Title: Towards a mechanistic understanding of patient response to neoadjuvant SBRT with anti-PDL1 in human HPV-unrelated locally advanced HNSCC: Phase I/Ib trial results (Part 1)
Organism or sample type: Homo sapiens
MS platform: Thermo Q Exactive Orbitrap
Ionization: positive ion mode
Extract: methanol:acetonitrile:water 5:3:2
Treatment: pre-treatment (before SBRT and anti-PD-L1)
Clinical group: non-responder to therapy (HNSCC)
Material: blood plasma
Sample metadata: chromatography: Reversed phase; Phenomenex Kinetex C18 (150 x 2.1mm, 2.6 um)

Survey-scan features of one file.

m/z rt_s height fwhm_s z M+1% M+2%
132.003 227 3.8e4 2 - - -
848.537 227 3.8e4 2 - - -
88.113 227 1.4e5 1 - - -
103.956 227 1.4e5 1 - - -
804.551 227 1.1e5 4 - - -
105.954 227 8.0e4 1 - - -
169.046 227 5.5e4 1 - - -
115.059 227 5.2e4 1 - - -
796.524 227 3.4e4 3 - - -
104.031 228 3.1e5 2 - - -
279.647 228 3.0e5 2 - - -
808.583 228 2.9e5 6 1 55 -
354.932 228 2.4e5 2 1 24 -
82.538 228 2.4e5 1 - - -
224.988 228 2.3e5 6 - - -
124.544 228 2.2e5 3 - - -
399.769 228 2.2e5 3 2 41 -
182.962 228 2.2e5 2 - - -
221.994 228 1.8e5 5 - - -
102.533 228 1.7e5 3 - - -
410.761 228 1.7e5 2 1 33 -
192.062 228 1.5e5 2 - - -
185.023 228 1.4e5 2 - - -
202.509 228 1.4e5 2 - - -
82.023 228 1.3e5 4 - - -
115.557 228 1.1e5 2 - - -
542.321 228 1.1e5 1 - - -
125.038 228 1.1e5 2 - - -
198.010 228 1.0e5 3 - - -
173.067 228 1.0e5 1 - - -
207.501 228 1.0e5 4 - - -
70.013 228 9.1e4 6 - - -
103.032 228 8.6e4 3 - - -
182.033 228 7.8e4 1 - - -
143.060 228 7.7e4 2 - - -
86.097 228 7.4e4 1 - - -
146.118 228 7.3e4 3 - - -
736.576 228 7.3e4 5 - - -
226.216 228 7.0e4 2 - - -
156.077 228 5.9e4 6 - - -
392.762 228 5.9e4 2 - - -
127.050 228 5.6e4 1 - - -
212.201 228 5.5e4 1 - - -
140.068 228 5.2e4 1 - - -
412.294 228 4.7e4 2 - - -
390.772 228 4.2e4 1 - - -
411.264 228 4.0e4 1 - - -
217.104 228 3.8e4 7 - - -
272.973 228 3.4e4 1 - - -
180.044 228 2.6e5 6 - - -
280.655 228 2.5e5 2 - - -
111.541 228 2.1e5 2 - - -
756.552 228 1.7e5 5 1 58 -
301.168 228 1.6e5 3 - - -
732.553 228 1.1e5 5 - - -
391.778 228 1.1e5 4 2 50 -
412.777 228 1.0e5 4 2 73 -
133.993 228 9.4e4 12 - - -
721.556 228 9.4e4 6 - - -
83.081 228 7.1e4 1 - - -
288.160 228 6.8e4 5 - - -
796.581 228 6.2e4 4 - - -
480.308 228 6.0e4 5 - - -
478.293 228 5.5e4 4 - - -
113.036 228 4.5e4 1 - - -
422.761 228 4.2e4 1 - - -
142.967 229 5.4e4 11 - - -
548.371 229 7.2e4 2 - - -
468.308 229 3.0e5 4 1 27 -
675.543 229 2.4e5 5 1 38 -
720.553 229 2.1e5 5 - - -
510.355 229 1.5e5 5 - - -
785.651 229 1.3e5 4 - - -
546.355 229 1.1e5 6 - - -
352.291 229 1.1e5 5 - - -
545.342 229 1.1e5 5 - - -
406.748 229 1.1e5 3 - - -
813.683 229 1.1e5 5 - - -
811.668 229 9.8e4 5 - - -
302.176 229 8.5e4 6 - - -
125.000 229 8.0e4 5 - - -
759.636 229 7.8e4 5 - - -
518.322 229 7.6e4 6 - - -
763.594 229 7.3e4 4 - - -
717.591 229 5.6e4 4 - - -
109.023 230 3.2e5 6 - - -
132.531 230 2.9e5 7 - - -
116.524 230 2.8e5 6 - - -
735.572 230 2.6e5 5 - - -
80.050 230 2.1e5 16 - - -
237.020 230 2.1e5 7 - - -
168.999 230 2.1e5 14 - - -
130.533 230 2.0e5 5 - - -
205.017 230 1.9e5 4 - - -
125.530 230 1.9e5 11 - - -
194.525 230 1.8e5 6 - - -
482.324 230 1.8e5 4 - - -
90.508 230 1.6e5 8 - - -
329.270 230 1.6e5 2 - - -
131.021 230 1.4e5 4 - - -
192.022 230 1.3e5 6 - - -
689.558 230 1.2e5 5 - - -
83.040 230 1.2e5 4 - - -
203.066 230 1.2e5 14 - - -
108.523 230 1.1e5 4 - - -
207.017 230 9.5e4 6 - - -
132.035 230 9.2e4 7 - - -
85.068 230 8.9e4 6 - - -
138.995 230 8.1e4 5 - - -
110.519 230 7.7e4 6 - - -
141.951 230 6.7e4 3 - - -
570.354 230 5.8e4 4 - - -
107.026 230 5.7e4 3 - - -
342.278 230 1.4e5 5 2 43 -
224.011 230 6.8e4 3 - - -
227.485 230 6.6e4 2 - - -
98.513 231 3.0e5 5 - - -
196.017 231 2.4e5 4 - - -
150.996 231 1.9e5 14 - - -
172.956 231 1.7e5 7 - - -
181.014 231 1.7e5 7 - - -
184.985 231 1.4e5 8 - - -
141.983 231 1.4e5 9 - - -
137.037 231 1.1e5 9 - - -
211.513 231 8.4e4 4 - - -
75.101 231 8.1e4 11 - - -
303.023 231 5.5e4 3 - - -
82.015 231 5.2e4 9 - - -
181.978 231 3.5e4 3 - - -
82.066 231 1.2e5 12 - - -
111.522 231 1.2e5 9 - - -
288.641 231 8.0e4 3 - - -
239.118 231 6.2e4 9 - - -
383.965 231 4.7e4 3 - - -
508.376 231 1.3e5 6 1 35 -
158.986 231 1.1e5 9 - - -
380.256 231 7.3e4 9 - - -
112.520 231 6.6e4 6 - - -
101.035 231 5.2e4 24 - - -
186.981 231 5.1e4 5 - - -
156.991 232 2.9e5 10 - - -
85.077 232 2.9e5 1 - - -
124.087 232 2.9e5 6 - - -
165.983 232 2.8e5 14 - - -
124.957 232 1.8e5 9 - - -
213.983 232 1.5e5 6 - - -
196.993 232 1.3e5 15 - - -
152.995 232 1.1e5 6 - - -
790.558 232 9.3e4 6 - - -
157.988 232 8.9e4 5 - - -
166.004 232 8.8e4 7 - - -
379.043 232 8.6e4 11 - - -
110.072 232 8.5e4 3 - - -
150.988 232 8.5e4 6 - - -
125.038 232 8.2e4 11 - - -
363.996 232 8.1e4 11 - - -
91.505 232 7.3e4 4 - - -
224.992 232 6.8e4 5 - - -
140.070 232 6.1e4 2 - - -
169.997 232 4.8e4 4 - - -
130.159 232 4.1e4 2 - - -
466.009 232 4.0e4 2 - - -
389.973 232 3.7e4 5 - - -
113.017 232 8.7e4 7 - - -
182.033 232 3.5e4 4 - - -
185.983 232 5.3e4 5 - - -
124.041 233 6.5e4 4 - - -
393.002 233 5.7e4 6 - - -
115.964 233 4.5e4 5 - - -
174.957 233 3.8e4 3 - - -
95.086 233 3.5e4 3 - - -
512.334 233 3.3e5 3 1 28 -
166.983 233 3.8e4 4 - - -
371.326 234 1.1e5 6 - - -
215.984 234 5.5e4 6 - - -
153.033 234 4.8e4 12 - - -
224.128 234 4.2e4 8 - - -
197.992 234 3.3e4 2 - - -
181.528 234 2.7e5 5 - - -
291.012 234 1.6e5 7 - - -
494.324 234 1.6e5 8 1 25 -
321.022 234 1.3e5 5 - - -
182.526 234 1.0e5 5 - - -
172.523 234 8.6e4 3 - - -
332.038 234 8.5e4 3 - - -
362.049 234 8.2e4 7 - - -
323.019 234 6.5e4 11 - - -
150.528 234 5.5e4 3 - - -
297.242 234 5.4e4 10 - - -
338.017 234 5.2e4 11 - - -
152.036 235 3.5e4 3 - - -
123.046 235 4.5e4 3 - - -
378.240 235 1.1e5 5 - - -
173.078 235 9.8e4 6 - - -
156.984 235 6.8e4 8 - - -
85.040 235 6.0e4 6 - - -
518.094 235 5.2e4 6 - - -
293.007 235 5.1e4 8 - - -
199.069 236 2.2e5 8 - - -
94.547 236 1.1e5 9 - - -
370.023 236 8.0e4 16 - - -
171.076 236 7.7e4 19 - - -
657.226 236 7.5e4 18 1 60 -
339.038 236 6.4e4 8 - - -
584.205 236 5.9e4 13 - - -
241.104 236 4.2e4 2 - - -
156.077 236 4.2e4 2 - - -
183.065 236 3.4e4 2 - - -
199.029 236 1.1e5 9 - - -
175.511 236 9.4e4 13 - - -
121.040 236 4.8e4 3 - - -
276.004 236 3.9e4 4 - - -
85.067 237 6.0e4 5 - - -
225.987 237 5.2e4 6 - - -
521.136 237 4.3e4 3 - - -
111.067 237 4.3e4 4 - - -
128.107 237 1.3e5 31 - - -
656.225 237 1.3e5 14 - - -
369.025 237 9.5e4 12 - - -
133.097 237 5.9e4 7 - - -
376.045 237 5.3e4 8 - - -
355.025 237 5.1e4 11 - - -
322.077 237 4.9e4 13 - - -
326.937 237 4.7e4 5 - - -
233.077 237 4.5e4 7 - - -
272.009 237 4.1e4 5 - - -
81.018 237 4.1e4 4 - - -
337.014 237 3.2e5 14 - - -
102.067 237 1.8e5 22 - - -
178.084 237 1.3e5 11 - - -
140.011 237 1.2e5 19 - - -
464.083 237 8.8e4 10 - - -
217.104 237 7.7e4 11 - - -
350.015 237 7.2e4 10 - - -
137.987 237 6.4e4 17 - - -
185.023 237 6.4e4 13 - - -
130.035 237 5.6e4 6 - - -
193.999 237 5.5e4 14 - - -
145.097 237 5.3e4 11 - - -
94.066 237 5.3e4 6 - - -
335.019 237 5.1e4 7 - - -
200.092 237 4.9e4 4 - - -
181.072 237 4.8e4 5 - - -
109.076 237 4.8e4 15 - - -
218.139 237 4.7e4 5 - - -
139.075 237 4.1e4 2 - - -
264.180 237 3.9e4 4 - - -
704.211 237 3.3e4 4 - - -
83.486 238 1.1e5 6 - - -
85.068 238 6.1e4 3 - - -
192.062 238 5.9e4 10 - - -
199.988 238 5.3e4 11 - - -
169.997 238 4.0e4 3 - - -
340.020 238 8.8e4 8 - - -
227.485 238 4.5e4 3 - - -
167.081 238 3.6e4 2 - - -
154.967 238 1.3e5 20 - - -
212.986 238 1.1e5 5 - - -
171.959 238 9.3e4 8 - - -
71.061 238 5.2e4 7 - - -
140.962 238 4.7e4 3 - - -
175.071 238 4.7e4 5 - - -
152.036 238 4.3e4 3 - - -
151.112 238 3.5e4 2 - - -
189.075 239 5.0e4 3 - - -
85.040 239 4.3e4 3 - - -
89.009 239 2.0e5 4 - - -
112.967 239 1.9e5 6 - - -
98.014 239 1.8e5 5 - - -
110.024 239 1.7e5 4 - - -
195.020 239 1.2e5 4 - - -
330.033 239 7.7e4 11 - - -
327.034 239 5.0e4 6 - - -
293.234 239 5.0e4 3 - - -
173.514 239 1.3e5 4 - - -
387.035 240 9.9e4 12 - - -
116.082 240 4.6e4 9 - - -
102.075 240 4.5e4 15 - - -
184.097 240 4.2e4 8 - - -
202.107 240 3.4e4 3 - - -
88.040 240 2.9e5 10 - - -
194.027 240 1.3e5 5 - - -
193.504 240 7.3e4 1 - - -
156.077 240 5.7e4 6 - - -
211.513 240 4.7e4 3 - - -
169.977 240 4.6e4 7 - - -
360.025 240 4.6e4 4 - - -
325.977 240 3.9e4 3 - - -
286.008 240 3.7e4 4 - - -
241.216 240 3.5e4 3 - - -
191.102 240 2.3e5 18 - - -
160.080 240 7.7e4 15 - - -
240.180 240 7.4e4 17 - - -
550.084 240 4.5e4 5 - - -
196.097 240 4.3e4 8 - - -
227.200 240 4.2e4 5 - - -
196.997 240 4.2e4 3 - - -
83.487 241 7.6e4 3 - - -
82.639 241 7.6e4 6 - - -
139.087 241 5.1e4 11 - - -
612.182 241 4.4e4 9 - - -
241.050 241 4.3e4 4 - - -
124.042 241 4.3e4 9 - - -
264.180 241 4.1e4 5 - - -
98.985 241 1.8e5 30 - - -
323.980 241 1.1e5 9 - - -
147.113 241 7.2e4 15 - - -
365.996 241 5.1e4 14 - - -
108.056 241 3.6e4 2 - - -
99.081 241 3.6e4 3 - - -
131.053 241 9.4e4 17 - - -
85.067 241 5.0e4 2 - - -
167.107 241 4.7e4 4 - - -
127.972 241 4.4e4 7 - - -
658.223 241 4.0e4 5 - - -
285.040 242 1.3e5 9 - - -
293.232 242 8.3e4 3 - - -
178.550 242 7.8e4 15 - - -
194.117 242 6.9e4 27 - - -
115.087 242 5.6e4 9 - - -
264.090 242 5.4e4 13 - - -
391.109 242 5.1e4 3 - - -
111.081 242 4.5e4 3 - - -
121.040 242 4.2e4 2 - - -
174.128 242 4.0e4 4 - - -
169.086 242 3.9e4 3 - - -
123.049 242 1.3e5 7 - - -
324.002 242 8.5e4 14 - - -
192.062 242 4.9e4 3 - - -
662.057 242 4.8e4 4 - - -
141.051 242 3.9e4 2 - - -
343.046 243 8.6e4 13 - - -
149.071 243 8.2e4 24 - - -
383.965 243 6.7e4 15 - - -
479.047 243 5.9e4 10 - - -
594.157 243 5.3e4 8 - - -
194.081 243 5.3e4 19 - - -
558.065 243 3.7e4 3 - - -
357.066 243 3.4e4 3 - - -
536.165 243 2.7e5 27 - - -
268.103 243 2.7e5 37 - - -
244.014 243 9.2e4 6 - - -
368.994 243 9.0e4 15 - - -
300.024 243 8.8e4 12 - - -
353.010 243 8.1e4 12 - - -
633.005 243 7.4e4 7 - - -
258.030 243 7.2e4 5 - - -
538.163 243 7.1e4 17 - - -
476.953 243 5.9e4 11 - - -
403.968 243 5.3e4 18 - - -
249.108 243 4.1e4 3 - - -
169.122 243 4.0e4 4 - - -
281.247 243 4.0e4 3 - - -
166.050 243 3.6e4 4 - - -
196.523 243 1.4e5 5 - - -
354.012 243 1.3e5 13 - - -
310.022 243 5.6e4 18 - - -
687.016 243 4.5e4 8 - - -
70.013 243 4.2e4 6 - - -
82.015 243 4.0e4 3 - - -
470.988 244 6.3e4 13 - - -
84.067 244 5.9e4 7 - - -
224.128 244 4.9e4 3 - - -
391.284 244 4.7e4 5 - - -
85.048 244 4.6e4 8 - - -
242.982 244 4.2e4 4 - - -
139.112 244 4.1e4 6 - - -
202.107 244 3.6e4 2 - - -
867.089 244 4.3e4 5 - - -
290.310 244 1.7e5 6 - - -
83.486 244 5.4e4 5 - - -
181.072 244 5.4e4 16 - - -
637.107 245 7.2e4 11 - - -
443.986 245 5.7e4 4 - - -
154.050 245 4.6e4 14 - - -
195.102 245 3.7e4 4 - - -
716.021 245 3.5e4 3 - - -
88.040 245 2.7e5 14 - - -
303.023 245 1.2e5 12 - - -
356.010 245 5.7e4 15 - - -
195.526 245 2.3e5 10 - - -
814.178 245 1.4e5 10 1 45 -
110.522 245 1.1e5 6 - - -
352.015 245 7.6e4 9 - - -
925.095 245 5.4e4 5 - - -
521.136 245 5.2e4 8 - - -
184.097 245 4.4e4 7 - - -
662.057 245 4.3e4 2 - - -
123.117 245 3.9e4 5 - - -
318.013 245 3.1e4 3 - - -
236.090 246 1.3e5 19 - - -
709.040 246 1.2e5 8 - - -
689.015 246 7.8e4 12 - - -
384.985 246 5.0e4 7 - - -
139.086 246 4.8e4 13 - - -
102.533 246 4.7e4 3 - - -
287.149 246 4.4e4 6 - - -
155.070 246 4.3e4 3 - - -
388.020 246 4.0e4 7 - - -
193.999 246 3.7e4 3 - - -
